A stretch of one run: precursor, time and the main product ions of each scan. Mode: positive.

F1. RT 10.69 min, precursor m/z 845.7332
|| mz || rel_int ||
|| 283.0674 || 62 ||
|| 341.1122 || 97 ||
|| 383.1206 || 213 ||
|| 413.1377 || 49 ||
|| 455.1361 || 999 ||
|| 456.1240 || 179 ||
|| 485.1274 || 52 ||
|| 745.2693 || 120 ||
|| 827.2710 || 145 ||
|| 828.3210 || 56 ||

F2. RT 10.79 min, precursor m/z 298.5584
|| mz || rel_int ||
|| 133.1458 || 111 ||
|| 183.1861 || 671 ||
|| 188.1165 || 91 ||
|| 240.8680 || 180 ||
|| 253.0524 || 99 ||
|| 268.3031 || 183 ||
|| 270.3029 || 77 ||
|| 278.8658 || 153 ||
|| 279.2392 || 999 ||
|| 280.2381 || 521 ||

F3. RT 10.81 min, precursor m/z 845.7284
|| mz || rel_int ||
|| 369.1343 || 248 ||
|| 455.1312 || 999 ||
|| 745.1779 || 569 ||
|| 746.2918 || 390 ||
|| 747.2984 || 249 ||
|| 825.5380 || 639 ||
|| 826.3215 || 414 ||
|| 827.2491 || 339 ||
|| 828.3457 || 374 ||
|| 843.4634 || 296 ||

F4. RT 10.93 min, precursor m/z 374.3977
|| mz || rel_int ||
|| 144.0280 || 38 ||
|| 170.0694 || 81 ||
|| 175.1468 || 133 ||
|| 177.1671 || 60 ||
|| 184.0939 || 65 ||
|| 200.0737 || 80 ||
|| 346.1752 || 321 ||
|| 347.1978 || 65 ||
|| 356.1680 || 999 ||
|| 357.1996 || 207 ||

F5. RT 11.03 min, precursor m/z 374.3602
|| mz || rel_int ||
|| 126.0661 || 38 ||
|| 140.0316 || 38 ||
|| 170.0415 || 65 ||
|| 175.1336 || 241 ||
|| 184.1244 || 37 ||
|| 200.0815 || 70 ||
|| 346.2050 || 374 ||
|| 347.0723 || 62 ||
|| 356.1822 || 999 ||
|| 357.1588 || 235 ||

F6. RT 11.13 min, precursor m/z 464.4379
|| mz || rel_int ||
|| 240.1119 || 69 ||
|| 337.1399 || 76 ||
|| 400.2301 || 86 ||
|| 401.2656 || 62 ||
|| 410.1833 || 73 ||
|| 428.2440 || 894 ||
|| 429.2400 || 292 ||
|| 445.2229 || 60 ||
|| 446.2418 || 999 ||
|| 447.2400 || 336 ||

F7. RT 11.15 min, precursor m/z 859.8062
|| mz || rel_int ||
|| 297.1216 || 216 ||
|| 383.1407 || 195 ||
|| 397.1446 || 847 ||
|| 455.1822 || 999 ||
|| 456.1194 || 198 ||
|| 469.1817 || 417 ||
|| 759.2923 || 439 ||
|| 840.4996 || 170 ||
|| 841.3788 || 315 ||
|| 842.4263 || 229 ||

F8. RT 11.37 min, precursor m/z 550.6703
|| mz || rel_int ||
|| 236.0766 || 930 ||
|| 237.0758 || 69 ||
|| 238.0978 || 125 ||
|| 294.1682 || 79 ||
|| 393.1020 || 112 ||
|| 465.1912 || 77 ||
|| 467.1314 || 89 ||
|| 532.3881 || 129 ||
|| 533.2107 || 999 ||
|| 534.2299 || 176 ||

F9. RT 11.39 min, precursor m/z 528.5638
|| mz || rel_int ||
|| 171.0421 || 29 ||
|| 172.0966 || 33 ||
|| 255.1173 || 48 ||
|| 272.1323 || 25 ||
|| 273.1333 || 107 ||
|| 500.3660 || 25 ||
|| 509.3211 || 42 ||
|| 510.3773 || 999 ||
|| 511.3049 || 415 ||
|| 512.2921 || 87 ||

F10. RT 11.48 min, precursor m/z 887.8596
|| mz || rel_int ||
|| 283.0866 || 202 ||
|| 383.1047 || 632 ||
|| 384.1387 || 114 ||
|| 425.1208 || 50 ||
|| 455.1371 || 999 ||
|| 456.1505 || 286 ||
|| 457.0857 || 44 ||
|| 527.0565 || 102 ||
|| 869.3219 || 184 ||
|| 870.2917 || 112 ||

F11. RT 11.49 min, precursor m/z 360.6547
|| mz || rel_int ||
|| 212.9594 || 47 ||
|| 242.8772 || 110 ||
|| 268.2674 || 999 ||
|| 269.3197 || 401 ||
|| 323.2126 || 74 ||
|| 324.2991 || 75 ||
|| 341.1513 || 93 ||
|| 351.1793 || 75 ||
|| 354.1171 || 114 ||
|| 357.2094 || 52 ||

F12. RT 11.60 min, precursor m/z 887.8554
|| mz || rel_int ||
|| 283.0753 || 201 ||
|| 383.1437 || 579 ||
|| 384.1406 || 104 ||
|| 411.1742 || 169 ||
|| 455.1463 || 999 ||
|| 456.1682 || 248 ||
|| 469.1486 || 190 ||
|| 527.1335 || 88 ||
|| 869.3746 || 208 ||
|| 870.3100 || 90 ||

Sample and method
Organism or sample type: Fungi
MS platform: amaZon X
Preparation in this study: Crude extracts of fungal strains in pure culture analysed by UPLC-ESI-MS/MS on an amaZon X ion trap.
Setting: root endosphere isolate
Method: UPLC-ESI-MS/MS, amaZon X
Material: crude extract of pure fungal culture
Project: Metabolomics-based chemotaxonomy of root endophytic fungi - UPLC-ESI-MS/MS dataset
